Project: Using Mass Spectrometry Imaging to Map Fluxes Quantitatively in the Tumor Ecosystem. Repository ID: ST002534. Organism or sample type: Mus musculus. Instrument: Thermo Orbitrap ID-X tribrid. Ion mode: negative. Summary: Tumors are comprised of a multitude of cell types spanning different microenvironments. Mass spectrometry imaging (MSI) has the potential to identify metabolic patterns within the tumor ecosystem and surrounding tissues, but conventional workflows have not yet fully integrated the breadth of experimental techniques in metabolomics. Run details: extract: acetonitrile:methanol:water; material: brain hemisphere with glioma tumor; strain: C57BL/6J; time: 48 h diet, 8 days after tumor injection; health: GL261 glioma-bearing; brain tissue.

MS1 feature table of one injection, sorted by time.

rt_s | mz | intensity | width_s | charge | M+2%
344 | 116.928 | 2.6e4 | 13 | - | -
344 | 172.958 | 2.5e4 | 8 | - | -
344 | 572.080 | 1.5e4 | 9 | 1 | -
344 | 194.905 | 1.1e4 | 7 | - | -
344 | 263.071 | 7.6e3 | 9 | - | -
344 | 159.030 | 6.5e3 | 7 | - | -
344 | 117.929 | 3.0e3 | 13 | - | -
344 | 352.961 | 2.1e3 | 7 | - | -
344 | 237.062 | 2.0e3 | 9 | - | -
344 | 256.940 | 1.9e3 | 15 | - | -
346 | 126.905 | 2.0e4 | 31 | - | -
346 | 194.940 | 7.4e3 | 8 | - | -
346 | 156.946 | 7.3e3 | 13 | - | -
346 | 330.980 | 3.2e3 | 24 | - | -
346 | 155.002 | 2.9e3 | 26 | - | -
346 | 171.139 | 2.4e3 | 63 | - | -
346 | 196.061 | 2.4e3 | 13 | - | -
346 | 285.537 | 2.0e3 | 8 | - | -
346 | 239.140 | 1.5e3 | 21 | - | -
348 | 195.051 | 3.2e4 | 10 | 1 | -
348 | 174.957 | 1.1e4 | 10 | - | -
348 | 336.898 | 8.2e3 | 10 | 1 | -
348 | 100.986 | 6.0e3 | 17 | - | -
348 | 198.954 | 5.1e3 | 13 | - | -
348 | 173.957 | 4.7e3 | 6 | 1 | -
348 | 116.072 | 3.4e3 | 11 | - | -
348 | 414.876 | 3.3e3 | 10 | - | -
348 | 176.929 | 3.1e3 | 8 | - | -
348 | 258.921 | 2.4e3 | 11 | - | -
348 | 134.973 | 2.3e3 | 8 | - | -
348 | 192.912 | 2.2e3 | 10 | - | -
348 | 166.957 | 2.0e3 | 11 | - | -
348 | 396.865 | 1.8e3 | 8 | - | -
348 | 233.925 | 1.8e3 | 8 | - | -
348 | 335.062 | 1.6e3 | 8 | - | -
350 | 209.030 | 3.2e4 | 6 | 1 | -
350 | 254.016 | 2.2e4 | 13 | 1 | -
350 | 235.954 | 1.8e4 | 8 | - | -
350 | 232.925 | 1.4e4 | 10 | - | -
350 | 128.035 | 1.4e4 | 33 | - | -
350 | 383.115 | 1.4e4 | 10 | - | -
350 | 159.030 | 1.3e4 | 8 | - | -
350 | 99.926 | 1.1e4 | 13 | - | -
350 | 306.077 | 9.9e3 | 11 | - | -
350 | 78.958 | 7.0e3 | 8 | - | -
350 | 111.009 | 6.2e3 | 11 | - | -
350 | 239.077 | 6.1e3 | 8 | - | -
350 | 276.932 | 6.0e3 | 10 | - | -
350 | 155.947 | 5.6e3 | 10 | - | -
350 | 99.009 | 5.3e3 | 10 | - | -
350 | 179.056 | 4.9e3 | 13 | - | -
350 | 292.892 | 4.8e3 | 6 | - | -
350 | 75.009 | 4.6e3 | 33 | - | -
350 | 157.014 | 4.4e3 | 12 | - | -
350 | 165.041 | 4.3e3 | 15 | - | -
350 | 302.073 | 4.0e3 | 8 | - | -
350 | 146.046 | 3.9e3 | 10 | - | -
350 | 188.056 | 3.3e3 | 8 | - | -
350 | 87.045 | 3.2e3 | 22 | - | -
350 | 310.902 | 3.1e3 | 10 | - | -
350 | 382.995 | 3.1e3 | 8 | - | -
350 | 364.985 | 3.1e3 | 8 | - | -
350 | 174.955 | 3.1e3 | 6 | - | -
350 | 149.045 | 2.9e3 | 8 | - | -
350 | 363.098 | 2.9e3 | 8 | - | -
350 | 234.924 | 2.8e3 | 11 | - | -
350 | 199.025 | 2.5e3 | 13 | - | -
350 | 421.029 | 2.5e3 | 8 | - | -
350 | 313.931 | 2.1e3 | 8 | - | -
350 | 335.902 | 1.9e3 | 8 | - | -
350 | 372.971 | 1.8e3 | 10 | - | -
350 | 390.982 | 1.8e3 | 10 | - | -
350 | 119.035 | 1.7e3 | 19 | - | -
350 | 194.902 | 1.6e3 | 8 | - | -
352 | 272.884 | 1.0e4 | 10 | 1 | -
352 | 231.099 | 9.2e3 | 10 | - | -
352 | 195.906 | 7.5e3 | 10 | - | -
352 | 267.073 | 4.1e3 | 13 | - | -
352 | 241.012 | 3.3e3 | 10 | - | -
352 | 168.043 | 2.5e3 | 8 | - | -
352 | 143.916 | 2.5e3 | 8 | - | -
352 | 377.002 | 2.3e3 | 6 | - | -
352 | 116.959 | 1.8e3 | 29 | - | -
352 | 132.038 | 1.7e3 | 10 | - | -
352 | 125.024 | 1.5e3 | 12 | - | -
354 | 266.940 | 1.1e4 | 8 | - | -
354 | 334.072 | 1.0e4 | 10 | 1 | -
354 | 297.973 | 1.0e4 | 8 | - | -
354 | 170.046 | 7.4e3 | 11 | - | -
354 | 188.963 | 7.1e3 | 11 | - | -
354 | 257.982 | 4.1e3 | 13 | - | -
354 | 364.093 | 3.8e3 | 13 | - | -
354 | 351.070 | 2.5e3 | 8 | - | -
354 | 100.926 | 1.5e3 | 10 | - | -
356 | 80.963 | 3.1e3 | 11 | - | -
358 | 196.895 | 1.3e4 | 7 | - | -
358 | 210.910 | 9.5e3 | 12 | - | -
358 | 282.945 | 6.5e3 | 7 | - | -
358 | 78.967 | 4.8e3 | 24 | - | -
358 | 112.989 | 3.9e3 | 12 | - | -
359 | 106.981 | 1.9e4 | 7 | - | -
359 | 222.978 | 1.3e4 | 12 | - | -
359 | 74.025 | 7.3e3 | 14 | - | -
359 | 79.956 | 6.8e3 | 12 | - | -
359 | 123.996 | 4.0e3 | 14 | - | -
359 | 445.982 | 3.0e3 | 9 | - | -
361 | 124.003 | 2.5e4 | 7 | - | -
361 | 118.050 | 1.3e4 | 7 | - | -
361 | 346.039 | 9.5e3 | 10 | - | -
361 | 708.083 | 6.6e3 | 9 | - | -
361 | 254.034 | 3.8e3 | 9 | - | -
361 | 403.555 | 3.1e3 | 10 | - | -
361 | 424.034 | 2.0e3 | 12 | - | -
363 | 693.122 | 3.1e4 | 9 | - | -
363 | 846.117 | 3.0e4 | 9 | - | -
363 | 171.005 | 2.7e4 | 15 | - | -
363 | 271.004 | 2.4e4 | 18 | - | -
363 | 249.017 | 2.1e4 | 10 | - | -
363 | 818.136 | 2.0e4 | 7 | - | -
363 | 134.047 | 1.6e4 | 10 | - | -
363 | 749.084 | 1.6e4 | 9 | - | -
363 | 486.031 | 1.5e4 | 7 | - | -
363 | 626.064 | 9.4e3 | 12 | - | -
363 | 86.514 | 9.2e3 | 12 | - | -
363 | 249.015 | 8.1e3 | 12 | - | -
363 | 149.986 | 7.7e3 | 7 | - | -
363 | 751.080 | 6.2e3 | 9 | - | -
363 | 164.000 | 5.5e3 | 18 | - | -
363 | 708.071 | 5.0e3 | 9 | - | -
363 | 117.019 | 4.2e3 | 17 | - | -
363 | 361.015 | 3.4e3 | 10 | - | -
363 | 123.595 | 2.7e3 | 10 | - | -
365 | 173.494 | 2.0e4 | 14 | - | -
365 | 167.997 | 1.8e4 | 10 | - | -
365 | 749.075 | 1.2e4 | 9 | - | -
365 | 93.973 | 7.4e3 | 10 | - | -
365 | 145.050 | 6.0e3 | 15 | - | -
365 | 93.019 | 4.5e3 | 64 | - | -
365 | 374.036 | 4.4e3 | 7 | - | -
365 | 368.038 | 3.2e3 | 9 | - | -
365 | 111.020 | 2.1e3 | 45 | - | -
365 | 118.918 | 1.6e3 | 18 | - | -
366 | 631.142 | 1.7e4 | 7 | - | -
366 | 368.088 | 1.0e4 | 7 | - | -
366 | 77.970 | 9.9e3 | 19 | - | -
366 | 124.013 | 6.3e3 | 14 | - | -
366 | 123.999 | 5.6e3 | 10 | - | -
366 | 207.990 | 3.2e3 | 14 | - | -
366 | 253.217 | 3.0e3 | 22 | - | -
366 | 189.088 | 2.8e3 | 10 | - | -
366 | 78.961 | 2.0e3 | 16 | - | -
368 | 152.996 | 3.1e4 | 7 | - | -
368 | 125.004 | 2.9e4 | 14 | - | -
368 | 112.052 | 2.4e4 | 29 | - | -
368 | 603.160 | 1.7e4 | 8 | 1 | -
368 | 130.051 | 1.1e4 | 10 | - | -
368 | 96.970 | 7.6e3 | 8 | - | -
368 | 124.014 | 5.3e3 | 14 | - | -
368 | 124.016 | 4.5e3 | 16 | - | -
368 | 249.055 | 3.8e3 | 10 | - | -
370 | 664.120 | 2.0e4 | 10 | 1 | -
370 | 181.027 | 1.3e4 | 10 | - | -
370 | 226.049 | 1.3e4 | 10 | - | -
370 | 75.962 | 9.6e3 | 24 | - | -
370 | 241.072 | 6.5e3 | 8 | - | -
370 | 85.029 | 6.2e3 | 14 | - | -
370 | 277.059 | 5.7e3 | 8 | - | -
370 | 125.001 | 4.2e3 | 7 | - | -
370 | 116.072 | 3.1e3 | 33 | - | -
370 | 107.934 | 2.9e3 | 21 | - | -
371 | 131.059 | 2.4e4 | 7 | - | -
371 | 255.077 | 1.8e4 | 7 | - | -
371 | 188.055 | 1.7e4 | 10 | - | -
371 | 643.250 | 1.5e4 | 7 | - | -
371 | 331.555 | 1.5e4 | 10 | - | -
371 | 101.024 | 1.3e4 | 8 | - | -
371 | 693.230 | 1.1e4 | 7 | - | -
371 | 316.117 | 1.0e4 | 10 | - | -
371 | 608.196 | 9.3e3 | 7 | - | -
371 | 162.049 | 8.5e3 | 7 | - | -
373 | 89.024 | 3.2e4 | 22 | - | -
373 | 218.067 | 2.9e4 | 10 | - | -
373 | 91.021 | 2.3e4 | 24 | - | -
373 | 283.114 | 2.0e4 | 8 | - | -
373 | 649.305 | 1.9e4 | 7 | - | -
373 | 563.180 | 1.6e4 | 8 | - | -
373 | 76.519 | 1.6e4 | 7 | - | -
373 | 89.043 | 1.5e4 | 12 | - | -
373 | 145.014 | 1.2e4 | 10 | - | -
373 | 779.357 | 1.0e4 | 7 | - | -
373 | 254.079 | 8.5e3 | 10 | - | -
373 | 694.250 | 8.0e3 | 8 | - | -
373 | 262.129 | 5.0e3 | 7 | - | -
373 | 177.040 | 4.1e3 | 10 | - | -
373 | 133.014 | 3.7e3 | 8 | - | -
373 | 96.009 | 3.3e3 | 31 | - | -
373 | 366.991 | 3.2e3 | 8 | - | -
373 | 96.985 | 3.2e3 | 24 | - | -
375 | 613.160 | 3.2e4 | 7 | - | -
375 | 403.149 | 2.9e4 | 8 | - | -
